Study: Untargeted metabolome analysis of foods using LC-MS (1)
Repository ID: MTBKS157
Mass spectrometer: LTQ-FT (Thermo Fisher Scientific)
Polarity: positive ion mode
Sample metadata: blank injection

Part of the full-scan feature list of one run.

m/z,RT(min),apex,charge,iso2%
394.584,102.19,6.2e3,-,-
461.305,102.19,5.0e3,-,-
502.202,102.19,3.8e3,-,-
249.206,102.21,6.0e3,-,-
460.355,102.21,4.1e3,-,-
874.359,102.21,3.3e3,-,-
605.410,102.21,2.8e3,-,-
685.633,102.24,3.2e3,-,-
564.716,102.24,3.1e3,-,-
845.072,102.24,3.1e3,-,-
401.290,102.24,2.8e3,-,-
448.258,102.24,2.6e3,-,-
698.594,102.24,2.6e3,-,-
685.526,102.27,5.0e3,-,-
747.862,102.27,2.6e3,-,-
788.611,102.29,4.3e3,1,-
752.552,102.29,3.5e3,-,-
371.101,102.29,3.4e3,-,-
1265.134,102.29,3.2e3,1,-
1286.171,102.29,2.9e3,1,-
554.162,102.29,2.8e3,-,-
967.821,102.29,2.6e3,-,-
394.593,102.32,5.4e3,-,-
424.947,102.32,5.0e3,-,-
618.422,102.32,3.7e3,-,-
1251.154,102.32,3.7e3,-,-
668.611,102.32,3.6e3,-,-
502.210,102.32,3.5e3,-,-
770.563,102.32,2.7e3,-,-
249.206,102.34,5.5e3,-,-
686.542,102.37,4.0e3,-,-
297.242,102.40,5.6e3,-,-
502.189,102.40,4.3e3,-,-
732.448,102.40,3.7e3,-,-
253.086,102.40,3.7e3,-,-
955.863,102.40,2.7e3,-,-
688.572,102.40,2.6e3,-,-
671.547,102.42,6.0e3,-,-
595.548,102.42,3.4e3,-,-
609.529,102.42,3.1e3,-,-
937.865,102.45,5.5e3,-,-
461.305,102.45,3.9e3,-,-
518.337,102.45,3.3e3,-,-
438.379,102.45,3.2e3,-,-
954.863,102.48,5.9e3,-,-
727.143,102.48,4.1e3,1,-
777.478,102.48,3.1e3,-,-
724.595,102.48,2.9e3,-,-
552.439,102.50,6.1e3,-,-
788.611,102.50,4.7e3,-,-
953.843,102.50,3.5e3,-,-
938.867,102.53,4.3e3,1,-
1104.792,102.53,4.1e3,-,-
685.635,102.53,3.3e3,-,-
668.599,102.53,3.3e3,-,-
667.517,102.53,3.1e3,-,-
1109.837,102.53,3.0e3,-,-
656.531,102.53,2.7e3,-,-
1252.156,102.53,2.7e3,-,-
552.402,102.58,6.0e3,-,-
1250.152,102.61,4.3e3,-,-
920.644,102.61,4.0e3,-,-
394.558,102.64,3.7e3,-,-
424.912,102.67,5.5e3,-,-
394.564,102.67,4.8e3,-,-
920.622,102.67,4.3e3,-,-
460.323,102.67,3.6e3,-,-
479.315,102.67,3.2e3,-,-
715.591,102.67,2.8e3,-,-
744.585,102.69,6.2e3,1,-
595.549,102.69,3.1e3,-,-
422.294,102.72,6.4e3,-,-
297.243,102.72,3.7e3,-,-
394.572,102.75,5.4e3,-,-
383.363,102.75,4.9e3,-,-
714.589,102.75,4.8e3,-,-
502.178,102.75,4.1e3,-,-
417.296,102.75,3.3e3,-,-
1014.866,102.75,2.9e3,-,-
368.266,102.75,2.6e3,-,-
424.923,102.77,5.9e3,-,-
460.331,102.77,4.4e3,-,-
408.278,102.77,4.2e3,-,-
283.263,102.77,3.3e3,-,-
664.607,102.77,2.7e3,-,-
554.463,102.80,5.6e3,-,-
281.248,102.83,3.0e3,-,-
720.564,102.83,2.7e3,-,-
790.490,102.83,2.7e3,-,-
460.344,102.85,3.9e3,-,-
502.193,102.85,3.7e3,-,-
641.557,102.85,2.6e3,-,-
448.259,102.85,2.6e3,-,-
613.747,102.88,5.7e3,-,-
1075.310,102.88,4.5e3,-,-
391.285,102.88,4.0e3,-,-
424.908,102.88,3.3e3,-,-
654.541,102.88,3.0e3,-,-
685.636,102.88,2.7e3,-,-
394.568,102.91,5.0e3,-,-
424.918,102.91,4.9e3,-,-
408.272,102.91,3.2e3,-,-
267.268,102.94,5.4e3,-,-
424.931,102.96,4.7e3,-,-
718.210,102.96,4.5e3,-,-
406.244,102.96,3.4e3,-,-
761.468,102.96,3.1e3,-,-
844.081,102.96,2.9e3,-,-
732.448,102.96,2.7e3,-,-
506.297,102.96,2.6e3,-,-
271.188,102.99,2.9e3,-,-
954.847,103.02,3.7e3,-,-
746.464,103.02,3.3e3,-,-
460.335,103.02,3.0e3,-,-
461.305,103.05,3.3e3,-,-
297.242,103.05,2.7e3,-,-
714.589,103.07,5.1e3,-,-
694.497,103.07,3.5e3,-,-
624.201,103.07,3.4e3,-,-
394.586,103.10,5.8e3,-,-
1380.998,103.10,5.7e3,-,-
424.938,103.10,5.3e3,-,-
716.438,103.10,4.7e3,1,-
656.532,103.10,4.5e3,-,-
440.268,103.10,4.0e3,-,-
424.254,103.10,3.5e3,-,-
922.569,103.10,3.2e3,-,-
730.453,103.10,3.1e3,-,-
700.558,103.13,5.4e3,1,-
632.438,103.13,4.1e3,-,-
646.453,103.13,3.1e3,-,-
510.437,103.16,3.4e3,-,-
409.201,103.18,3.9e3,-,-
460.343,103.18,2.7e3,-,-
818.506,103.21,3.0e3,-,-
378.285,103.21,2.8e3,-,-
966.597,103.21,2.8e3,-,-
392.265,103.24,5.1e3,-,-
280.248,103.24,3.0e3,-,-
774.480,103.24,2.7e3,-,-
424.949,103.27,5.3e3,-,-
436.273,103.27,3.6e3,-,-
616.355,103.27,2.7e3,-,-
454.283,103.29,5.3e3,-,-
920.695,103.29,4.2e3,-,-
249.206,103.29,3.7e3,-,-
424.940,103.32,5.0e3,-,-
394.591,103.35,5.5e3,-,-
460.355,103.35,3.9e3,-,-
1104.824,103.38,4.2e3,-,-
198.185,103.38,3.9e3,-,-
954.839,103.38,2.7e3,-,-
714.576,103.38,2.6e3,-,-
424.957,103.40,3.8e3,-,-
694.497,103.40,3.5e3,-,-
502.215,103.43,4.0e3,-,-
394.597,103.46,4.3e3,-,-
460.358,103.46,4.0e3,-,-
360.275,103.46,3.8e3,-,-
440.304,103.46,3.4e3,-,-
392.264,103.49,4.4e3,-,-
632.437,103.49,3.7e3,-,-
524.307,103.49,2.6e3,-,-
518.337,103.52,2.8e3,-,-
728.604,103.55,4.5e3,-,-
598.490,103.55,4.2e3,-,-
280.248,103.55,3.3e3,-,-
646.454,103.55,2.9e3,-,-
774.480,103.55,2.8e3,-,-
656.532,103.57,5.5e3,-,-
920.664,103.57,4.3e3,-,-
1104.789,103.57,3.5e3,-,-
1090.321,103.60,3.9e3,-,-
632.438,103.60,3.3e3,-,-
410.275,103.60,2.9e3,-,-
552.418,103.63,6.1e3,-,-
742.621,103.63,2.9e3,-,-
552.397,103.66,3.3e3,-,-
700.427,103.66,2.7e3,-,-
834.517,103.69,3.0e3,1,-
686.427,103.69,2.8e3,-,-
716.438,103.71,5.6e3,-,-
249.206,103.71,3.4e3,-,-
878.544,103.71,3.3e3,1,-
468.263,103.71,2.6e3,-,-
552.424,103.74,6.2e3,-,-
280.248,103.74,3.3e3,-,-
440.268,103.74,3.2e3,-,-
598.490,103.74,3.0e3,-,-
552.438,103.80,5.1e3,-,-
502.219,103.80,3.2e3,-,-
424.953,103.83,4.2e3,-,-
406.244,103.89,3.4e3,-,-
642.576,103.89,2.7e3,-,-
1380.972,103.92,5.2e3,-,-
656.402,103.92,2.8e3,-,-
694.497,103.95,4.5e3,1,-
564.882,103.95,3.3e3,-,-
846.654,103.95,2.8e3,-,-
424.948,103.97,5.7e3,-,-
